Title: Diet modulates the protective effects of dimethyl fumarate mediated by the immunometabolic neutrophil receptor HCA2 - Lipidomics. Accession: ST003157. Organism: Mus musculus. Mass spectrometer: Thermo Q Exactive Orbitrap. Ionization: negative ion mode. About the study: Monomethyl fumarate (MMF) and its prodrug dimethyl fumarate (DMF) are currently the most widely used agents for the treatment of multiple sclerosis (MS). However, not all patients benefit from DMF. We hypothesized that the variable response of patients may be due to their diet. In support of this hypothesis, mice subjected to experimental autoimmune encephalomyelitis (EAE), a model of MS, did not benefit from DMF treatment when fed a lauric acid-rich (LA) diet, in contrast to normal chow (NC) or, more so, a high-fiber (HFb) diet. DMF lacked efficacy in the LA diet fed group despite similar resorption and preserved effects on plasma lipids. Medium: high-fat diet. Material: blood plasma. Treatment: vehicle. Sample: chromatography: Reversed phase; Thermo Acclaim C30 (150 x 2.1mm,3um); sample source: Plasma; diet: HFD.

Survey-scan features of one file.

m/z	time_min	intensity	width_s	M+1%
548.942	20.57	5.1e4	17	-
351.135	20.57	4.9e4	69	-
769.089	20.57	4.8e4	19	-
648.855	20.57	4.8e4	22	-
850.820	20.57	4.6e4	17	-
562.899	20.57	4.4e4	17	-
796.848	20.57	4.3e4	17	-
698.874	20.57	4.3e4	17	-
1010.839	20.57	4.1e4	17	-
1064.811	20.57	3.9e4	14	-
673.876	20.57	3.9e4	14	-
564.937	20.57	3.9e4	14	-
716.843	20.57	3.8e4	14	-
780.746	20.57	3.8e4	11	44
393.172	20.57	3.7e4	102	24
496.950	20.57	3.7e4	17	-
1189.909	20.61	1.3e5	25	73
1257.895	20.61	7.7e4	16	81
998.878	20.61	6.2e4	11	-
1325.883	20.61	5.5e4	14	79
1231.880	20.61	5.4e4	16	71
1393.872	20.61	4.5e4	14	82
948.863	20.61	3.7e4	11	-
1121.922	20.66	4.7e5	25	70
966.851	20.66	2.1e5	11	75
1163.895	20.66	8.9e4	25	83
974.877	20.66	4.4e4	16	62
1147.937	20.66	4.1e4	25	74
1095.906	20.71	3.6e5	22	68
1069.890	20.71	5.9e4	19	76
951.766	20.71	4.5e4	16	71
977.781	20.71	3.7e4	13	-
927.767	20.75	2.3e5	8	63
901.751	20.75	1.6e5	8	64
1004.865	20.75	6.2e4	13	79
1055.893	20.75	4.7e4	10	-
293.176	20.79	2.0e5	102	19
943.854	20.79	5.6e4	19	-
1430.007	20.83	4.3e4	35	92
980.867	20.88	6.1e5	14	70
930.850	20.88	1.4e5	21	62
904.835	20.88	8.1e4	11	68
1456.025	20.88	7.8e4	19	89
961.787	20.88	5.7e4	11	73
621.620	20.88	4.9e4	67	45
656.886	20.93	5.4e5	11	11
602.914	20.93	4.3e5	13	11
534.926	20.93	3.3e5	13	9
452.923	20.93	3.3e5	16	9
724.874	20.93	3.2e5	11	13
670.902	20.93	2.7e5	11	13
578.869	20.93	2.4e5	11	10
792.861	20.93	2.1e5	11	14
510.882	20.93	2.0e5	13	-
738.889	20.93	1.8e5	11	13
646.857	20.93	1.8e5	11	-
466.939	20.93	1.5e5	16	-
384.935	20.93	1.3e5	13	-
806.877	20.93	1.3e5	11	14
714.845	20.93	1.3e5	11	-
316.948	20.93	1.2e5	13	-
860.849	20.93	1.2e5	11	14
378.154	20.93	1.2e5	24	-
497.139	20.93	1.1e5	27	-
592.885	20.93	1.1e5	13	-
942.851	20.93	1.0e5	22	-
1109.922	20.93	1.0e5	21	77
565.126	20.93	9.1e4	24	-
782.832	20.93	9.1e4	11	-
874.865	20.93	8.7e4	13	-
605.889	20.93	8.5e4	11	-
616.930	20.93	8.3e4	11	-
537.901	20.93	8.1e4	11	-
633.114	20.93	7.5e4	16	-
701.101	20.93	7.0e4	13	29
524.897	20.93	6.9e4	13	-
660.873	20.93	6.7e4	11	-
714.457	20.93	6.7e4	11	51
686.426	20.93	6.5e4	11	45
512.879	20.93	6.1e4	13	-
970.836	20.93	5.9e4	11	72
850.820	20.93	5.6e4	13	-
676.397	20.93	5.6e4	11	50
648.855	20.93	5.5e4	11	-
564.937	20.93	5.4e4	13	-
1010.839	20.93	5.3e4	11	-
673.877	20.93	5.2e4	11	-
548.942	20.93	5.1e4	16	-
684.917	20.93	5.0e4	11	-
442.894	20.93	4.9e4	13	-
704.428	20.93	4.8e4	11	-
698.874	20.93	4.7e4	11	-
752.904	20.93	4.7e4	11	-
769.089	20.93	4.6e4	11	-
837.077	20.93	4.3e4	11	-
918.807	20.93	4.3e4	13	-
796.848	20.93	4.1e4	13	-
716.843	20.93	4.1e4	11	-
766.861	20.93	4.0e4	11	-
864.836	20.93	4.0e4	13	-
732.460	20.93	4.0e4	14	-
568.840	20.93	3.9e4	11	-
956.867	20.97	4.0e5	13	62
325.185	20.97	1.9e5	325	-
946.836	20.97	7.1e4	11	57
728.860	20.97	6.4e4	13	-
630.887	20.97	6.3e4	13	-
1006.882	20.97	6.2e4	11	86
315.042	20.97	6.1e4	114	-
996.824	20.97	6.0e4	13	-
986.795	20.97	4.3e4	13	-
918.851	21.02	6.0e4	10	58
944.865	21.02	5.6e4	24	73
1273.054	21.02	4.5e4	10	76
929.783	21.06	5.1e4	16	67
1191.924	21.10	9.1e4	16	75
1259.910	21.10	4.8e4	16	69
1123.937	21.15	3.9e5	26	71
1418.101	21.15	7.5e4	16	98
742.489	21.15	6.3e4	11	-
428.070	21.15	5.3e4	11	-
932.866	21.19	1.7e5	13	66
958.881	21.19	1.7e5	18	70
1097.921	21.19	1.2e5	24	71
527.447	21.19	4.8e4	13	-
717.584	21.24	6.3e4	10	49
946.882	21.32	4.3e4	16	63
311.169	21.36	1.2e5	331	-
649.651	21.36	5.2e4	59	47
1486.164	21.41	2.2e5	17	106
656.886	21.41	1.4e5	11	-
724.874	21.41	9.2e4	11	-
670.902	21.41	7.4e4	11	-
378.154	21.41	7.2e4	11	-
578.870	21.41	7.2e4	11	-
438.098	21.41	7.1e4	11	21
510.882	21.41	6.8e4	11	-
429.151	21.41	6.8e4	11	-
497.139	21.41	6.6e4	11	-
792.862	21.41	6.5e4	14	-
646.857	21.41	5.2e4	11	-
565.126	21.41	5.0e4	11	-
738.890	21.41	4.6e4	11	-
428.070	21.41	4.2e4	11	-
806.877	21.41	4.2e4	14	-
420.841	21.41	4.1e4	32	-
714.845	21.41	4.0e4	11	-
326.188	21.41	3.9e4	294	-
1565.961	21.45	1.8e5	11	34
1465.968	21.45	1.7e5	14	34
1665.956	21.45	1.5e5	11	36
1365.975	21.45	1.2e5	17	34
1765.948	21.45	1.0e5	14	42
960.897	21.45	8.8e4	17	64
1865.940	21.45	6.7e4	11	-
1265.981	21.45	6.6e4	63	28
352.854	21.45	5.1e4	32	-
366.869	21.45	4.2e4	32	-
925.804	21.59	4.3e4	17	66
677.683	21.64	5.1e4	54	54
705.714	21.64	3.7e4	60	54
1053.888	21.69	8.6e4	14	75
520.911	21.73	5.9e5	11	11
656.887	21.73	4.9e5	11	13
724.875	21.73	3.6e5	11	12
602.915	21.73	3.2e5	11	11
534.927	21.73	2.5e5	11	10
670.903	21.73	2.3e5	11	-
792.862	21.73	2.2e5	11	-
578.870	21.73	2.2e5	11	-
646.858	21.73	1.8e5	11	-
738.890	21.73	1.7e5	11	-
510.882	21.73	1.6e5	11	-
1554.228	21.73	1.4e5	14	111
714.846	21.73	1.4e5	11	-
860.850	21.73	1.2e5	11	-
806.878	21.73	1.1e5	11	-
782.834	21.73	1.0e5	11	-
384.936	21.73	8.8e4	11	-
928.836	21.73	8.5e4	11	-
497.139	21.73	8.1e4	14	22
565.127	21.73	8.0e4	11	22
874.866	21.73	8.0e4	11	-
660.874	21.73	7.8e4	11	-
378.154	21.73	7.5e4	14	-
592.886	21.73	7.4e4	11	-
316.948	21.73	7.2e4	14	-
728.861	21.73	7.1e4	11	-
429.151	21.73	7.0e4	17	-
942.853	21.73	6.4e4	11	-
850.821	21.73	6.4e4	11	-
605.890	21.73	6.4e4	17	-
580.868	21.73	6.4e4	11	-
633.115	21.73	6.3e4	11	-
648.856	21.73	6.1e4	14	-
996.825	21.73	6.1e4	11	-
616.930	21.73	6.1e4	11	-
524.898	21.73	6.0e4	11	-
701.102	21.73	6.0e4	17	-
684.918	21.73	5.3e4	11	-
630.887	21.73	5.1e4	11	-
769.090	21.73	5.1e4	17	-
512.879	21.73	5.0e4	11	-
1126.957	21.73	4.8e4	28	44
698.874	21.73	4.7e4	11	-
676.397	21.73	4.5e4	11	44
796.849	21.73	4.4e4	11	-
864.837	21.73	4.4e4	11	-
716.843	21.73	4.4e4	17	-
918.809	21.73	4.4e4	11	-
548.943	21.73	4.3e4	14	-
632.926	21.73	4.3e4	17	-
1010.841	21.73	4.1e4	11	-
568.841	21.73	4.1e4	17	-
752.906	21.73	4.0e4	14	-
442.895	21.73	3.7e4	11	-
497.140	22.06	8.1e4	314	23
378.154	22.06	7.7e4	26	-
524.899	22.06	7.1e4	155	-
429.152	22.06	6.1e4	175	-
311.203	22.06	5.3e4	118	-
551.918	22.06	4.0e4	207	-
562.900	22.06	4.0e4	102	-
578.871	22.11	3.3e5	210	-
646.859	22.11	3.3e5	233	10
714.847	22.11	3.1e5	224	12
782.834	22.11	2.8e5	241	14
510.883	22.11	2.2e5	186	9
728.862	22.11	1.6e5	180	11
316.948	22.11	1.4e5	263	-
660.875	22.11	1.2e5	194	12
605.890	22.11	1.2e5	453	-
741.866	22.11	1.2e5	243	30
592.887	22.11	1.1e5	240	-
537.902	22.11	1.1e5	216	-
673.878	22.11	1.1e5	394	23
580.868	22.11	9.3e4	230	-
565.127	22.11	8.9e4	257	26
701.103	22.11	7.8e4	385	-
633.115	22.11	7.6e4	316	29
698.876	22.11	7.4e4	106	-
769.091	22.11	7.4e4	245	-
877.840	22.11	7.1e4	426	-
459.328	22.11	6.9e4	400	-
834.851	22.11	6.8e4	70	-
630.888	22.11	6.6e4	168	-
766.862	22.11	6.4e4	124	43
568.842	22.11	6.3e4	27	-
704.820	22.11	6.3e4	55	-
772.807	22.11	6.2e4	37	-
636.831	22.11	5.9e4	28	-
442.896	22.11	5.9e4	53	-
973.054	22.11	5.6e4	277	-
632.926	22.11	5.5e4	225	-
619.906	22.11	5.3e4	283	-
700.914	22.11	5.1e4	179	-
755.882	22.11	4.9e4	207	-
663.850	22.11	4.8e4	53	-
875.873	22.11	4.8e4	32	40
687.894	22.11	4.6e4	240	-
564.938	22.11	4.4e4	243	-
712.892	22.11	4.4e4	141	-
595.862	22.11	4.4e4	40	-
594.884	22.11	4.3e4	80	-
1041.042	22.11	4.1e4	183	-
836.891	22.11	4.1e4	105	-
469.914	22.11	3.9e4	168	-
731.837	22.11	3.9e4	57	-
496.951	22.11	3.8e4	77	-
810.866	22.11	3.8e4	57	-
816.555	22.16	6.0e4	15	-
908.782	22.16	5.6e4	32	-
782.915	22.16	4.6e4	262	-
1002.814	22.16	4.2e4	48	-
826.587	22.16	3.7e4	37	47
823.870	22.21	4.5e4	293	-
850.904	22.21	3.9e4	273	-
918.891	22.21	3.8e4	28	-
837.078	22.26	7.4e4	306	-
861.858	22.26	6.5e4	304	-
945.829	22.26	6.1e4	154	66
850.822	22.31	2.0e5	262	15
918.810	22.31	1.7e5	244	22
986.797	22.31	1.3e5	243	23
864.838	22.31	1.3e5	206	-
796.850	22.31	1.3e5	304	18
932.826	22.31	1.2e5	207	24
1000.813	22.31	1.0e5	228	25
1054.783	22.31	9.0e4	303	-
809.853	22.31	9.0e4	300	-
1068.799	22.31	7.6e4	237	33
905.066	22.31	6.7e4	288	-
1122.770	22.31	6.4e4	259	47
929.845	22.31	6.1e4	30	-
902.840	22.31	6.1e4	34	32
840.795	22.31	5.4e4	32	-
848.868	22.31	5.0e4	37	-
1013.818	22.31	4.8e4	183	89
768.902	22.31	4.8e4	97	-
726.879	22.31	4.6e4	385	-
916.856	22.31	4.1e4	29	-
780.879	22.31	4.0e4	167	-
970.829	22.31	3.9e4	52	-
976.769	22.31	3.9e4	30	-
959.848	22.31	3.8e4	293	-
904.880	22.31	3.8e4	36	54
866.837	22.36	4.6e4	170	-
774.805	22.36	3.8e4	61	-
891.859	22.36	3.7e4	296	-
732.462	22.43	8.6e4	34	-
844.588	22.43	7.1e4	25	-
854.619	22.43	4.1e4	30	68
666.370	22.52	7.8e4	33	50
677.402	22.52	7.0e4	40	-
694.402	22.52	6.6e4	36	-
638.339	22.52	5.8e4	19	-
845.591	22.52	4.7e4	15	-
872.620	22.52	4.6e4	40	-
1183.965	23.28	3.7e4	22	-
770.522	23.36	5.0e4	28	-
704.430	23.38	1.2e5	28	-
714.459	23.38	8.7e4	29	-
658.396	23.38	7.6e4	28	44
678.397	23.38	6.4e4	31	-
438.099	23.38	4.7e4	17	-
1190.757	23.73	4.5e4	614	-
535.931	23.85	3.9e4	268	-
548.943	24.00	6.2e4	774	-
1222.022	24.10	4.2e4	176	-
935.847	24.12	4.9e4	54	-
765.877	24.14	4.9e4	201	-
1056.780	24.14	4.2e4	198	-
1164.959	24.19	5.6e4	124	-
1037.829	24.22	4.0e4	32	-
894.846	24.24	4.5e4	160	-
772.886	24.24	3.7e4	150	-
969.841	24.27	4.4e4	131	-
684.918	24.44	9.6e4	892	-
1221.019	24.51	4.4e4	212	-
1154.931	24.51	4.3e4	179	-
1250.053	24.56	3.8e4	170	-
962.835	24.71	4.1e4	208	-
1277.082	24.84	3.7e4	212	-
867.859	24.87	3.9e4	162	-
731.884	24.89	4.7e4	47	-
826.858	25.15	5.1e4	306	-
1136.927	25.18	4.9e4	183	-
1030.824	25.25	3.7e4	186	-
1137.930	25.29	4.5e4	203	-
1192.990	25.35	5.4e4	204	-
862.850	25.35	4.1e4	182	-
964.826	25.35	4.0e4	10	-
1136.788	25.37	5.5e4	299	-
1204.775	25.37	5.1e4	185	-
1165.957	25.37	4.5e4	62	-
1272.761	25.37	4.3e4	271	-
1126.898	25.69	4.6e4	193	75
1210.994	25.69	4.2e4	140	-
1249.050	25.69	4.0e4	163	-
1182.963	25.72	4.0e4	151	-
634.890	25.90	4.2e4	32	-
1193.993	26.13	4.2e4	219	-
1065.816	26.48	4.6e4	245	-
1258.744	26.55	4.1e4	304	-
1133.801	26.68	3.9e4	113	-
799.870	26.87	4.9e4	14	-
1081.804	27.20	3.8e4	409	-
1486.750	27.27	4.6e4	16	-
702.877	27.81	3.9e4	20	-
787.849	27.97	3.8e4	76	-
1147.816	29.04	3.8e4	110	-
1565.966	29.15	9.2e4	5	-
1665.958	29.15	7.2e4	9	-
1465.973	29.15	6.9e4	5	-
1365.977	29.15	5.8e4	19	-
935.845	29.33	4.2e4	11	-
666.369	29.56	8.9e4	381	-
638.337	29.56	5.0e4	461	-
722.432	29.56	4.3e4	143	-
696.398	29.56	4.2e4	115	44
668.366	29.58	5.3e4	473	50
771.523	30.32	5.7e4	103	-
672.412	30.32	4.1e4	22	-
428.070	30.82	7.0e4	427	-
700.443	30.82	6.4e4	211	-
1765.957	30.82	5.4e4	7	-
762.490	30.82	4.0e4	429	-
714.458	31.02	1.8e5	600	-
677.400	31.02	1.0e5	313	-
649.369	31.02	6.8e4	195	-
756.541	31.02	5.2e4	69	44
728.474	31.02	4.3e4	129	-
694.400	31.52	6.2e4	344	-
799.555	31.88	4.5e4	14	-
704.429	32.22	1.8e5	597	-
438.099	32.22	8.8e4	489	-
761.494	32.24	4.7e4	300	-
679.397	32.24	4.2e4	152	-
1565.962	32.31	3.9e4	17	-
842.785	32.91	4.2e4	221	-
